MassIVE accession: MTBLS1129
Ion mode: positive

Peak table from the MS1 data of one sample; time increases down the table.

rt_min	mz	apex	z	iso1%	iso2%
2.44	231.907	5.0e3	-	-	-
2.44	686.317	5.3e3	-	-	-
2.45	155.155	2.0e4	-	-	-
2.45	316.213	9.9e3	1	31	-
2.45	372.460	5.1e3	-	-	-
2.45	236.073	4.4e3	-	-	-
2.45	496.275	4.3e3	-	-	-
2.45	372.713	4.1e3	-	-	-
2.45	218.974	4.1e3	-	-	-
2.46	255.942	1.0e4	-	-	-
2.46	118.123	4.7e3	-	-	-
2.46	218.977	4.1e3	-	-	-
2.46	202.013	4.1e3	-	-	-
2.46	301.118	6.0e3	-	-	-
2.46	418.200	4.4e3	-	-	-
2.47	434.875	2.5e4	3	67	-
2.47	651.811	1.6e4	2	73	-
2.47	447.521	1.2e4	3	73	-
2.47	272.933	5.8e3	-	-	-
2.47	382.159	5.4e3	-	-	-
2.47	335.897	4.6e3	-	-	-
2.47	405.616	4.2e3	-	-	-
2.48	506.519	1.8e4	-	-	-
2.48	506.267	1.6e4	2	77	-
2.48	405.418	7.4e3	-	-	-
2.48	470.721	6.8e3	-	-	-
2.48	405.218	5.9e3	-	-	-
2.48	674.692	5.9e3	3	113	-
2.48	483.858	5.4e3	-	-	-
2.48	507.020	5.2e3	-	-	-
2.48	454.727	4.9e3	-	-	-
2.48	479.209	4.5e3	2	53	-
2.48	691.368	4.3e3	2	78	-
2.48	516.006	4.2e3	-	-	-
2.48	471.206	3.1e4	3	68	-
2.48	353.905	9.6e3	-	-	-
2.48	488.283	8.7e3	-	-	-
2.48	461.248	8.7e3	3	64	-
2.48	483.850	6.5e3	-	-	-
2.48	443.690	6.5e3	2	38	-
2.48	465.877	5.9e3	1	33	-
2.48	706.796	4.6e3	-	-	-
2.49	353.653	1.3e4	-	-	-
2.49	430.884	6.3e3	3	49	-
2.49	534.745	5.9e3	2	52	-
2.49	371.219	4.8e3	2	34	-
2.49	494.629	4.5e3	-	-	-
2.49	494.953	4.3e3	3	47	-
2.49	477.561	1.9e4	3	79	-
2.49	384.772	9.9e3	2	50	-
2.49	424.899	9.4e3	-	-	-
2.49	715.836	5.5e3	-	-	-
2.49	350.874	5.0e3	3	64	-
2.50	174.022	7.6e3	-	-	-
2.50	507.596	5.9e3	3	83	-
2.50	400.169	4.7e3	-	-	-
2.50	522.291	4.5e3	-	-	-
2.50	760.885	2.9e4	2	80	-
2.50	779.855	1.3e4	2	84	-
2.50	771.873	1.0e4	2	86	-
2.50	514.917	7.5e3	3	91	-
2.50	532.891	7.0e3	3	95	-
2.50	236.999	4.6e3	-	-	-
2.51	465.234	1.1e4	-	-	-
2.51	352.220	7.1e3	-	-	-
2.51	257.979	5.1e3	-	-	-
2.51	269.126	9.7e3	-	-	-
2.51	344.181	8.4e3	-	-	-
2.51	272.936	5.8e3	-	-	-
2.52	316.053	2.3e4	-	-	-
2.52	198.940	1.9e4	-	-	-
2.52	231.907	1.1e4	-	-	-
2.52	429.255	1.0e4	-	-	-
2.52	136.074	1.0e4	-	-	-
2.52	273.954	8.5e3	-	-	-
2.52	364.187	1.4e4	-	-	-
2.52	585.375	8.5e3	-	-	-
2.53	517.911	2.2e4	3	91	-
2.53	535.882	2.1e4	3	69	-
2.53	402.166	1.4e4	2	43	-
2.53	776.359	1.3e4	2	81	-
2.53	490.209	1.2e4	3	76	-
2.53	402.415	1.2e4	-	-	-
2.53	488.283	1.1e4	1	23	-
2.53	617.324	9.9e3	1	30	-
2.53	388.684	9.9e3	2	75	-
2.53	388.934	9.6e3	2	37	-
2.53	393.429	9.4e3	-	-	-
2.53	530.554	9.2e3	-	-	-
2.53	803.312	7.0e3	2	58	-
2.53	521.735	7.0e3	2	40	-
2.53	795.328	7.0e3	2	73	-
2.53	417.244	6.8e3	-	-	-
2.53	548.533	5.9e3	3	88	-
2.53	528.554	5.7e3	3	73	-
2.53	396.670	5.3e3	-	-	-
2.53	167.549	5.0e3	-	-	-
2.53	622.295	4.8e3	-	-	-
2.53	398.416	4.3e3	-	-	-
2.53	314.346	4.2e3	-	-	-
2.53	557.253	4.1e3	2	61	-
2.53	842.376	4.1e3	-	-	-
2.54	784.347	1.7e4	2	84	-
2.54	120.080	7.3e3	-	-	-
2.54	166.086	6.7e3	-	-	-
2.54	296.129	5.4e3	-	-	-
2.54	400.130	5.1e3	-	-	-
2.54	393.678	4.7e3	-	-	-
2.54	543.204	4.5e3	3	88	-
2.54	761.309	4.3e3	1	35	-
2.54	541.206	4.2e3	-	-	-
2.54	594.804	1.1e4	2	63	-
2.54	409.521	5.7e3	-	-	-
2.54	529.293	5.4e3	2	59	-
2.54	195.087	4.3e3	-	-	-
2.55	560.258	1.5e4	1	16	-
2.55	820.906	1.2e4	2	85	-
2.55	130.158	6.9e3	-	-	-
2.55	239.966	5.5e3	-	-	-
2.55	839.874	5.4e3	2	100	-
2.55	831.893	4.1e3	2	88	-
2.56	471.219	6.6e3	2	48	-
2.56	560.925	6.4e3	-	-	-
2.56	344.228	2.1e4	1	14	-
2.56	365.156	5.6e3	-	-	-
2.56	366.165	4.3e3	-	-	-
2.57	481.224	2.2e4	2	51	-
2.57	464.848	7.4e3	-	-	-
2.57	465.048	6.3e3	-	-	-
2.57	580.803	6.3e3	-	-	-
2.57	464.648	6.3e3	-	-	-
2.57	570.261	5.3e3	-	-	-
2.57	333.802	4.3e3	3	60	-
2.57	465.244	4.3e3	-	-	-
2.57	519.247	8.1e3	2	45	-
2.57	372.219	4.4e3	2	53	-
2.58	547.760	2.3e4	2	59	-
2.58	463.910	1.1e4	3	68	-
2.58	378.158	9.0e3	3	57	-
2.58	373.278	4.2e3	-	-	-
2.58	358.198	1.7e4	-	-	-
2.59	469.474	5.2e3	-	-	-
2.59	246.170	2.1e4	-	-	-
2.59	460.240	1.8e4	-	-	-
2.59	459.988	1.8e4	2	56	-
2.59	612.981	1.2e4	3	91	-
2.59	469.724	6.1e3	-	-	-
2.59	345.199	5.8e3	3	50	-
2.59	602.247	5.7e3	2	57	-
2.59	460.739	4.3e3	-	-	-
2.60	660.638	3.0e4	-	-	-
2.60	401.836	1.3e4	3	67	-
2.60	776.897	5.1e3	3	140	-
2.60	661.060	3.1e4	-	-	-
2.60	770.569	2.9e4	3	119	-
2.60	792.078	2.8e4	-	-	-
2.60	679.354	2.4e4	-	-	-
2.60	578.302	2.0e4	-	-	-
2.60	578.557	1.5e4	-	-	-
2.60	594.312	1.5e4	-	-	-
2.60	660.491	1.4e4	1	34	-
2.60	770.402	1.3e4	1	65	-
2.60	594.435	1.2e4	-	-	-
2.60	827.753	1.2e4	-	-	-
2.60	924.675	1.2e4	-	-	-
2.60	594.191	1.1e4	-	-	-
2.60	834.415	1.0e4	-	-	-
2.60	924.475	1.0e4	-	-	-
2.60	925.080	8.7e3	-	-	-
2.60	671.347	8.4e3	-	-	-
2.60	950.087	8.1e3	-	-	-
2.60	578.055	6.6e3	-	-	-
2.60	628.002	6.4e3	-	-	-
2.60	798.400	6.1e3	-	-	-
2.60	627.833	5.9e3	2	45	-
2.60	715.213	5.6e3	-	-	-
2.60	578.805	5.5e3	-	-	-
2.60	594.065	4.8e3	-	-	-
2.60	456.236	4.7e3	-	-	-
2.60	924.278	4.5e3	-	-	-
2.60	798.732	4.2e3	-	-	-
2.61	828.422	3.3e4	-	-	-
2.61	678.928	2.9e4	-	-	-
2.61	771.069	2.7e4	-	-	-
2.61	791.911	2.3e4	3	114	-
2.61	670.922	2.1e4	-	-	-
2.61	792.415	1.9e4	-	-	-
2.61	621.450	1.9e4	-	-	-
2.61	671.069	1.9e4	-	-	-
2.61	578.430	1.9e4	-	-	-
2.61	709.652	1.9e4	1	37	-
2.61	661.205	1.7e4	-	-	-
2.61	621.572	1.7e4	-	-	-
2.61	782.574	1.6e4	3	72	-
2.61	578.184	1.5e4	2	54	-
2.61	670.783	1.4e4	-	-	-
2.61	993.504	1.4e4	-	-	-
2.61	671.208	1.3e4	-	-	-
2.61	993.703	1.2e4	-	-	-
2.61	827.761	1.2e4	-	-	-
